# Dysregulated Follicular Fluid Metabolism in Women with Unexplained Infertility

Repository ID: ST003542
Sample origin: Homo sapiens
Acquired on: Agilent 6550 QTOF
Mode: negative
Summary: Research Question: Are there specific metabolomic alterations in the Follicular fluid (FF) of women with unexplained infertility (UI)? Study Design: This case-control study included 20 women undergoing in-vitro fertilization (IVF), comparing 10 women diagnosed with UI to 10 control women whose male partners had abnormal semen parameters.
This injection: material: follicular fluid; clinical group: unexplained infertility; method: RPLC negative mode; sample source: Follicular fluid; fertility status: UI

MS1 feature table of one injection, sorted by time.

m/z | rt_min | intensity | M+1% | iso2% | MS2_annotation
144.869 | 1.02 | 6.8e4 | - | - |
146.866 | 1.02 | 6.2e4 | - | - |
148.863 | 1.02 | 2.0e4 | - | - |
156.894 | 1.02 | 1.2e4 | - | - |
150.886 | 1.10 | 4.5e4 | - | - |
152.882 | 1.10 | 3.8e4 | - | - |
210.841 | 1.10 | 2.9e4 | - | - |
208.844 | 1.10 | 2.3e4 | - | - |
146.982 | 1.15 | 5.1e4 | - | - |
102.956 | 1.15 | 4.6e4 | - | - |
203.018 | 1.22 | 1.5e4 | - | - |
103.039 | 1.22 | 1.2e4 | - | - |
115.038 | 1.22 | 4.6e3 | - | - |
237.091 | 1.28 | 3.1e6 | 9 | 4 |
295.050 | 1.28 | 5.6e5 | 8 | 35 |
555.130 | 1.28 | 5.7e4 | - | - |
145.061 | 1.28 | 4.8e4 | - | - | C5H9N2O3-
613.089 | 1.28 | 4.2e4 | - | - |
615.086 | 1.28 | 2.9e4 | - | - |
154.061 | 1.28 | 2.9e4 | 7 | - |
557.127 | 1.28 | 2.5e4 | - | - |
673.045 | 1.28 | 2.3e4 | - | - |
671.047 | 1.28 | 2.0e4 | - | - |
128.035 | 1.28 | 1.2e4 | - | - |
116.070 | 1.28 | 1.2e4 | - | - |
131.081 | 1.28 | 1.0e4 | - | - |
731.003 | 1.28 | 9.9e3 | - | - |
675.043 | 1.28 | 8.3e3 | - | - |
729.006 | 1.28 | 8.0e3 | - | - |
127.050 | 1.28 | 7.2e3 | - | - |
299.043 | 1.28 | 6.7e3 | - | - |
788.960 | 1.28 | 6.1e3 | - | - |
311.022 | 1.28 | 5.8e3 | - | - |
733.000 | 1.28 | 5.7e3 | - | - |
167.020 | 1.36 | 8.0e4 | 6 | - |
129.055 | 1.36 | 5.6e4 | - | - |
396.123 | 1.36 | 3.3e4 | 17 | 6 |
357.039 | 1.36 | 3.1e4 | 10 | - |
353.008 | 1.36 | 2.9e4 | 9 | 72 |
470.922 | 1.36 | 2.3e4 | 8 | 56 |
410.966 | 1.36 | 2.2e4 | 12 | 90 |
468.925 | 1.36 | 1.8e4 | 13 | - |
528.881 | 1.36 | 8.8e3 | - | - |
414.962 | 1.36 | 8.1e3 | - | - |
505.173 | 1.36 | 8.1e3 | 26 | - |
191.019 | 1.36 | 7.5e3 | - | - |
639.101 | 1.36 | 6.2e3 | - | - |
530.878 | 1.36 | 6.0e3 | - | - |
173.101 | 1.36 | 6.0e3 | - | - |
586.839 | 1.36 | 5.1e3 | - | - |
345.078 | 1.36 | 4.7e3 | - | - |
526.882 | 1.36 | 4.6e3 | - | - |
588.835 | 1.36 | 4.4e3 | - | - |
697.058 | 1.36 | 4.4e3 | - | - |
130.086 | 1.42 | 1.9e4 | - | - |
116.036 | 1.42 | 1.2e4 | - | - |
116.049 | 1.42 | 1.2e4 | - | - |
436.980 | 1.42 | 1.0e4 | - | - |
270.797 | 1.42 | 9.6e3 | - | - |
266.802 | 1.42 | 9.4e3 | - | - |
188.986 | 1.42 | 9.1e3 | - | - |
364.097 | 1.42 | 9.0e3 | 22 | - |
422.055 | 1.42 | 7.0e3 | - | - |
414.998 | 1.42 | 6.5e3 | - | - |
114.055 | 1.42 | 6.0e3 | - | - |
454.080 | 1.42 | 5.8e3 | - | - |
494.938 | 1.42 | 5.8e3 | - | - |
496.934 | 1.42 | 4.9e3 | - | - |
438.976 | 1.42 | 4.6e3 | - | - |
554.894 | 1.42 | 4.2e3 | - | - |
563.131 | 1.42 | 4.2e3 | - | - |
245.093 | 1.52 | 3.5e5 | 13 | - |
178.050 | 1.52 | 1.4e5 | 13 | 1 |
303.051 | 1.52 | 5.1e4 | 14 | 30 |
203.082 | 1.52 | 2.8e4 | 13 | - |
263.103 | 1.52 | 2.0e4 | 17 | - |
134.060 | 1.52 | 1.7e4 | 9 | - |
164.070 | 1.52 | 1.6e4 | - | - |
268.800 | 1.52 | 1.5e4 | - | - |
201.102 | 1.52 | 1.1e4 | - | - |
361.009 | 1.52 | 9.9e3 | 12 | 70 |
234.858 | 1.52 | 9.6e3 | - | - |
365.040 | 1.52 | 9.4e3 | 17 | - |
236.855 | 1.52 | 6.2e3 | - | - |
260.872 | 1.52 | 5.5e3 | - | - |
418.969 | 1.52 | 5.4e3 | - | - |
150.886 | 1.52 | 5.2e3 | - | - |
292.817 | 1.52 | 4.7e3 | - | - |
420.965 | 1.52 | 4.7e3 | - | - |
176.899 | 1.52 | 4.5e3 | - | - |
236.008 | 1.58 | 1.3e4 | - | - |
238.006 | 1.58 | 4.2e3 | - | - |
243.032 | 1.64 | 5.2e3 | 17 | - |
195.810 | 1.69 | 6.8e4 | - | - |
146.081 | 1.69 | 1.2e4 | - | - |
154.915 | 1.69 | 7.7e3 | - | - |
196.073 | 1.69 | 5.1e3 | - | - |
229.053 | 1.86 | 1.5e4 | 11 | 7 |
144.869 | 1.95 | 1.5e4 | - | - |
146.866 | 1.95 | 1.5e4 | - | - |
148.863 | 1.95 | 5.8e3 | - | - |
242.079 | 2.05 | 2.3e5 | 7 | 1 |
354.061 | 2.05 | 5.2e3 | 15 | - |
350.029 | 2.05 | 5.1e3 | - | - |
292.071 | 2.06 | 4.5e4 | 10 | 32 |
154.897 | 2.18 | 4.4e3 | - | - |
201.801 | 2.25 | 8.9e3 | - | - |
197.807 | 2.78 | 8.3e4 | - | - |
199.804 | 2.82 | 3.6e4 | - | - |
142.065 | 3.15 | 6.4e4 | 11 | 1 |
186.055 | 3.15 | 1.4e4 | - | - |
257.818 | 3.47 | 5.2e3 | - | - |
219.844 | 3.49 | 8.3e3 | - | - |
255.821 | 3.55 | 5.6e3 | - | - |
172.839 | 4.40 | 5.1e3 | - | - |
353.047 | 4.47 | 1.0e4 | 24 | - |
541.264 | 4.67 | 4.6e3 | 29 | - |
397.177 | 4.70 | 1.5e4 | 24 | 36 |
174.837 | 4.70 | 4.5e3 | - | - |
221.842 | 4.86 | 5.7e3 | 15 | - |
284.093 | 4.94 | 2.6e4 | 20 | - |
383.152 | 4.98 | 3.6e4 | 21 | - |
387.181 | 5.03 | 4.3e3 | 24 | - |
153.868 | 5.05 | 4.4e3 | - | - |
209.153 | 5.06 | 4.6e3 | 17 | - |
395.162 | 5.08 | 9.0e3 | - | - |
539.248 | 5.29 | 5.3e3 | 29 | - |
351.126 | 5.33 | 1.3e4 | 21 | 8 |
421.141 | 5.47 | 1.0e4 | 24 | 37 |
385.166 | 5.47 | 9.9e3 | - | - |
349.110 | 5.47 | 5.5e3 | 23 | - |
374.221 | 5.51 | 6.1e4 | 18 | 31 |
706.410 | 5.51 | 7.6e3 | 44 | 30 |
505.236 | 5.58 | 6.5e3 | 28 | 16 |
425.116 | 5.71 | 6.8e4 | 20 | - |
735.323 | 5.75 | 7.4e3 | 43 | - |
483.071 | 5.75 | 7.3e3 | 24 | - |
293.174 | 5.75 | 6.9e3 | 18 | - |
757.305 | 5.75 | 6.7e3 | 46 | - |
477.053 | 5.75 | 5.7e3 | - | - |
367.158 | 5.80 | 1.9e6 | 20 | - |
347.221 | 5.80 | 5.0e3 | 26 | - |
742.411 | 5.90 | 5.8e4 | 41 | - |
253.082 | 5.90 | 4.9e3 | - | - |
479.058 | 5.90 | 4.5e3 | - | - |
410.221 | 5.98 | 2.9e5 | 21 | 30 |
374.244 | 5.98 | 5.9e4 | 21 | 4 |
413.211 | 5.98 | 2.2e4 | - | - |
420.249 | 5.98 | 1.2e4 | 28 | - |
785.472 | 6.01 | 5.9e3 | 57 | 51 |
489.242 | 6.06 | 9.7e3 | 33 | - |
737.337 | 6.06 | 5.1e3 | 49 | - |
759.319 | 6.07 | 5.4e3 | 49 | - |
744.425 | 6.11 | 6.1e4 | 41 | 13 |
487.305 | 6.16 | 4.0e4 | 23 | 33 |
134.893 | 6.16 | 8.9e3 | 15 | 36 |
821.507 | 6.16 | 5.4e3 | 52 | 17 |
345.207 | 6.20 | 1.1e4 | 26 | - |
430.132 | 6.20 | 4.2e3 | - | - |
485.078 | 6.24 | 6.1e3 | - | - |
491.255 | 6.24 | 4.4e3 | 32 | - |
267.123 | 6.26 | 4.9e3 | - | - |
369.174 | 6.30 | 1.3e6 | 20 | 6 |
427.128 | 6.30 | 5.5e4 | - | - |
429.129 | 6.30 | 1.8e4 | - | - |
487.086 | 6.30 | 4.7e3 | - | - |
620.300 | 6.39 | 7.1e3 | 39 | 20 |
497.267 | 6.39 | 4.9e3 | 33 | 46 |
523.207 | 6.39 | 4.6e3 | 31 | 42 |
761.334 | 6.39 | 4.4e3 | - | - |
465.249 | 6.43 | 4.5e4 | 25 | 5 |
428.132 | 6.43 | 1.1e4 | - | - |
739.352 | 6.43 | 5.3e3 | - | - |
390.239 | 6.49 | 7.5e3 | 26 | - |
448.306 | 6.58 | 1.9e4 | 29 | 6 |
600.389 | 6.58 | 1.8e4 | 31 | 34 |
415.215 | 6.62 | 1.1e4 | 23 | 10 |
437.138 | 6.62 | 5.5e3 | 28 | 39 |
130.888 | 6.62 | 5.0e3 | - | - |
421.154 | 6.66 | 2.1e4 | 19 | 34 |
164.835 | 6.66 | 1.4e4 | 5 | - |
160.841 | 6.72 | 4.3e4 | 5 | 100 |
311.221 | 6.83 | 9.1e3 | 19 | - |
464.301 | 6.90 | 3.0e4 | - | - |
509.274 | 6.90 | 1.1e4 | 30 | - |
481.163 | 6.90 | 5.1e3 | - | - |
511.290 | 6.97 | 2.9e4 | 27 | - |
427.215 | 6.97 | 1.1e4 | - | - |
447.133 | 7.01 | 1.7e4 | 22 | - |
128.891 | 7.06 | 4.7e3 | 16 | - |
583.257 | 7.06 | 4.6e3 | 40 | - |
474.238 | 7.13 | 5.0e3 | 28 | 34 |
643.243 | 7.18 | 9.9e4 | 33 | 33 |
487.299 | 7.18 | 1.1e4 | 23 | 8 |
424.245 | 7.18 | 5.1e3 | - | - |
313.237 | 7.18 | 4.8e3 | 24 | - |
486.301 | 7.23 | 8.8e3 | - | - |
479.256 | 7.28 | 7.9e3 | 29 | - |
469.302 | 7.33 | 6.4e3 | 28 | - |
567.315 | 7.37 | 4.2e3 | 37 | - |
485.294 | 7.42 | 3.6e4 | - | - |
337.237 | 7.42 | 1.0e4 | 23 | - |
496.301 | 7.42 | 9.7e3 | 26 | - |
483.287 | 7.49 | 8.6e4 | 39 | - |
397.204 | 7.49 | 6.1e4 | 24 | - |
546.296 | 7.49 | 1.6e4 | 29 | 35 |
486.288 | 7.49 | 1.2e4 | - | - |
448.307 | 7.54 | 2.8e5 | 25 | 4 |
506.265 | 7.54 | 2.3e4 | 28 | 33 |
624.338 | 7.54 | 1.7e4 | 40 | 9 |
395.189 | 7.65 | 9.1e4 | 21 | - |
399.219 | 7.71 | 5.0e4 | 23 | 7 |
498.289 | 7.71 | 3.8e4 | 28 | 9 |
481.272 | 7.76 | 2.0e4 | 27 | - |
315.252 | 7.76 | 5.1e3 | 23 | - |
443.279 | 7.82 | 2.3e4 | 28 | 19 |
309.205 | 7.89 | 5.6e3 | 23 | - |
449.254 | 7.96 | 3.7e4 | 34 | 8 |
293.211 | 8.02 | 2.7e4 | 20 | - |
284.222 | 8.02 | 1.6e4 | - | - |
427.260 | 8.02 | 7.5e3 | - | - |
363.252 | 8.02 | 4.9e3 | 30 | - |
227.200 | 8.08 | 5.4e3 | - | - |
502.272 | 8.15 | 2.6e5 | 22 | 30 |
452.278 | 8.15 | 2.0e5 | 18 | 3 |
512.297 | 8.15 | 1.5e4 | 31 | - |
560.228 | 8.15 | 1.1e4 | 24 | 63 |
474.261 | 8.15 | 7.7e3 | 26 | - |
969.575 | 8.15 | 5.2e3 | 49 | 45 |
311.220 | 8.22 | 3.8e4 | 18 | - | C18H31O4-
383.258 | 8.22 | 8.9e3 | 26 | - |
265.147 | 8.29 | 1.2e5 | 11 | 4 |
253.216 | 8.29 | 5.8e3 | - | - |
365.268 | 8.29 | 5.8e3 | - | - |
463.259 | 8.29 | 5.6e3 | 39 | - |
269.211 | 8.29 | 5.1e3 | - | - |
528.287 | 8.35 | 2.4e5 | 22 | - |
478.294 | 8.35 | 1.6e5 | 22 | - |
552.286 | 8.35 | 3.3e4 | 31 | - |
576.283 | 8.35 | 1.1e4 | 32 | - |
586.243 | 8.35 | 8.6e3 | 32 | - |
469.293 | 8.35 | 5.5e3 | 34 | - |
555.006 | 8.35 | 5.1e3 | - | - |
331.223 | 8.35 | 4.4e3 | - | - |
430.988 | 8.35 | 4.3e3 | - | - |
516.286 | 8.44 | 9.3e4 | 23 | 30 |
466.293 | 8.44 | 6.9e4 | 44 | 10 |
431.316 | 8.44 | 6.2e4 | 27 | 6 |
297.152 | 8.44 | 5.5e4 | 17 | 5 |
397.274 | 8.44 | 2.1e4 | 29 | 10 |
538.314 | 8.44 | 1.6e4 | 28 | - |
534.236 | 8.44 | 9.8e3 | 30 | 40 |
325.220 | 8.44 | 5.3e3 | - | - |
487.321 | 8.44 | 4.3e3 | - | - |
476.279 | 8.49 | 2.2e5 | 21 | - |
612.260 | 8.49 | 3.2e4 | 23 | 60 |
309.173 | 8.49 | 1.3e4 | 16 | - |
465.273 | 8.49 | 9.1e3 | - | - |
295.227 | 8.49 | 8.6e3 | 28 | - |
395.258 | 8.49 | 5.2e3 | 32 | - |
441.262 | 8.49 | 5.0e3 | 26 | - |
418.995 | 8.49 | 4.2e3 | - | - |
554.303 | 8.56 | 1.5e6 | 29 | 33 |
500.278 | 8.56 | 6.2e4 | 25 | - |
279.232 | 8.56 | 4.1e4 | 17 | - |
995.612 | 8.56 | 3.4e4 | 49 | 26 |
816.485 | 8.56 | 4.9e3 | 47 | - |
886.490 | 8.56 | 4.5e3 | 52 | - |
888.504 | 8.56 | 4.3e3 | - | - |
504.311 | 8.60 | 9.3e5 | 25 | - | C25H47NO7P-
564.332 | 8.60 | 1.8e5 | 26 | - |
578.303 | 8.60 | 1.6e5 | 26 | 31 |
971.612 | 8.60 | 3.2e4 | 51 | - |
588.330 | 8.60 | 1.7e4 | 34 | - |
524.278 | 8.68 | 1.6e4 | 31 | - |
602.302 | 8.68 | 1.6e4 | 30 | - |
439.249 | 8.68 | 1.2e4 | 29 | 29 |
353.199 | 8.68 | 6.5e3 | 20 | - |
947.613 | 8.75 | 2.0e4 | 48 | 14 |
319.227 | 8.75 | 1.0e4 | 22 | - |
271.228 | 8.80 | 1.0e5 | 16 | 2 | C16H31O3-
321.241 | 8.80 | 3.3e4 | 23 | - |
345.243 | 8.80 | 8.4e3 | 26 | - |
297.243 | 8.88 | 2.6e4 | 19 | - |
530.304 | 8.93 | 3.3e6 | 25 | 32 |
480.311 | 8.93 | 2.7e6 | 23 | 4 |
540.333 | 8.93 | 5.8e5 | 27 | - |
255.233 | 8.93 | 9.0e4 | 16 | 2 |
973.628 | 8.93 | 1.6e4 | 51 | - |
806.503 | 8.93 | 1.4e4 | 45 | 16 |
311.169 | 8.99 | 8.6e4 | 18 | 5 |
619.290 | 8.99 | 6.2e4 | 29 | - |
595.290 | 8.99 | 4.4e4 | 29 | - |
365.269 | 8.99 | 1.7e4 | 23 | - |
347.260 | 9.08 | 1.0e5 | 22 | - |
323.259 | 9.08 | 3.9e4 | 20 | - |
436.284 | 9.08 | 2.5e4 | 27 | - |
383.236 | 9.08 | 1.1e4 | 25 | 34 |
580.317 | 9.13 | 6.5e4 | 28 | - |
321.221 | 9.13 | 2.6e4 | 19 | - |
590.346 | 9.13 | 1.0e4 | 32 | - |
479.337 | 9.13 | 7.2e3 | - | - |
359.235 | 9.13 | 5.3e3 | - | - |
566.348 | 9.19 | 9.6e4 | 28 | - |
604.314 | 9.19 | 9.1e3 | 31 | - |
462.301 | 9.19 | 9.0e3 | - | - |
497.295 | 9.19 | 8.5e3 | 35 | - |
303.233 | 9.19 | 6.8e3 | - | - |
435.312 | 9.19 | 6.4e3 | - | - |
415.320 | 9.19 | 5.9e3 | - | - |
862.492 | 9.19 | 4.8e3 | - | - |
556.319 | 9.26 | 7.3e5 | 27 | - |
506.327 | 9.26 | 4.6e5 | 26 | - |
588.261 | 9.26 | 2.4e4 | 29 | 67 |
621.305 | 9.26 | 2.1e4 | 31 | - |
820.519 | 9.26 | 1.9e4 | 42 | 17 |
571.290 | 9.26 | 5.0e3 | - | - |
524.335 | 9.26 | 4.9e3 | 48 | - |
327.234 | 9.26 | 4.6e3 | - | - |
409.297 | 9.26 | 4.6e3 | - | - |
325.185 | 9.32 | 2.2e5 | 17 | 4 |
494.326 | 9.32 | 6.8e4 | 24 | 6 |
516.322 | 9.32 | 5.0e4 | 24 | 30 |
466.331 | 9.32 | 4.3e4 | 27 | 7 |
464.317 | 9.32 | 3.6e4 | 32 | - |
514.308 | 9.32 | 3.1e4 | 25 | - |
391.286 | 9.32 | 2.9e4 | 28 | - |
293.179 | 9.32 | 2.5e4 | 17 | - |
975.644 | 9.32 | 1.6e4 | 55 | - |
421.227 | 9.32 | 1.3e4 | 24 | - |
614.276 | 9.32 | 1.1e4 | 29 | - |
461.328 | 9.32 | 1.1e4 | - | - |
526.351 | 9.32 | 6.6e3 | 36 | - |
349.272 | 9.32 | 6.2e3 | - | - |
598.299 | 9.32 | 6.2e3 | - | - |
846.534 | 9.32 | 5.9e3 | 50 | - |
455.372 | 9.32 | 4.2e3 | - | - |
544.321 | 9.39 | 1.1e5 | 24 | 30 |
542.338 | 9.39 | 4.0e4 | 24 | - |
582.331 | 9.39 | 3.5e4 | 30 | - |
299.259 | 9.39 | 3.3e4 | 22 | - |
597.305 | 9.39 | 1.9e4 | - | - |
325.275 | 9.39 | 1.5e4 | 20 | - |
437.327 | 9.39 | 1.2e4 | 29 | - |
606.331 | 9.39 | 8.7e3 | 33 | 35 |
393.300 | 9.39 | 6.9e3 | 30 | - |
457.352 | 9.39 | 5.6e3 | 37 | - |
373.275 | 9.39 | 5.4e3 | - | - |
337.204 | 9.39 | 5.3e3 | - | - |
433.237 | 9.39 | 5.0e3 | - | - |
281.249 | 9.45 | 3.1e4 | 19 | - |
492.347 | 9.45 | 2.4e4 | 34 | - |
483.368 | 9.45 | 1.4e4 | 30 | - |
538.269 | 9.45 | 4.7e3 | - | - |
552.366 | 9.45 | 4.5e3 | - | - |
329.249 | 9.51 | 6.0e3 | - | - |
848.549 | 9.58 | 1.1e4 | 49 | - |
449.327 | 9.58 | 5.6e3 | 31 | - |
417.302 | 9.58 | 4.9e3 | - | - |
375.290 | 9.58 | 4.2e3 | - | - |
283.264 | 9.65 | 6.2e4 | 17 | - |
507.368 | 9.65 | 6.6e3 | - | - |
327.290 | 9.65 | 5.8e3 | - | - |
987.683 | 9.65 | 4.6e3 | 72 | - |
626.321 | 9.65 | 4.6e3 | - | - |
558.335 | 9.71 | 3.0e6 | 27 | 33 |
508.343 | 9.71 | 1.7e6 | 26 | 4 |
568.364 | 9.71 | 3.8e5 | 26 | 5 |
616.292 | 9.71 | 4.7e4 | 27 | 65 |
463.343 | 9.71 | 3.3e4 | - | - |
439.344 | 9.71 | 1.4e4 | 31 | - |
862.565 | 9.71 | 1.3e4 | 47 | 18 |
479.285 | 9.71 | 1.2e4 | - | - |
419.317 | 9.71 | 1.1e4 | 30 | - |
451.343 | 9.71 | 7.7e3 | 29 | - |
331.264 | 9.71 | 6.6e3 | - | - |
485.381 | 9.71 | 6.6e3 | - | - |
415.226 | 9.71 | 4.5e3 | - | - |
339.200 | 9.81 | 1.2e5 | 19 | 5 |
584.349 | 9.81 | 4.6e4 | 32 | 35 |
489.359 | 9.81 | 2.4e4 | 33 | - |
534.358 | 9.81 | 2.3e4 | - | - |
453.358 | 9.81 | 6.4e3 | - | - |
431.318 | 9.81 | 5.3e3 | - | - |
594.378 | 9.81 | 5.3e3 | 41 | - |
423.251 | 9.81 | 4.3e3 | - | - |
465.358 | 9.86 | 3.6e4 | 29 | - |
439.377 | 9.86 | 2.2e4 | 32 | - |
421.333 | 9.86 | 1.6e4 | 26 | - |
475.354 | 9.86 | 1.1e4 | 29 | - |
443.318 | 9.86 | 1.1e4 | 31 | - |
467.375 | 9.92 | 7.6e4 | 27 | - |
197.808 | 9.92 | 4.8e4 | - | - |
195.811 | 9.92 | 4.0e4 | - | - |
357.280 | 9.92 | 2.3e4 | 23 | - |
199.805 | 9.92 | 1.9e4 | - | - |
599.321 | 9.92 | 1.6e4 | 29 | - |
391.226 | 9.92 | 1.1e4 | - | - |
393.257 | 9.92 | 9.6e3 | - | - |
553.407 | 9.92 | 6.7e3 | - | - |
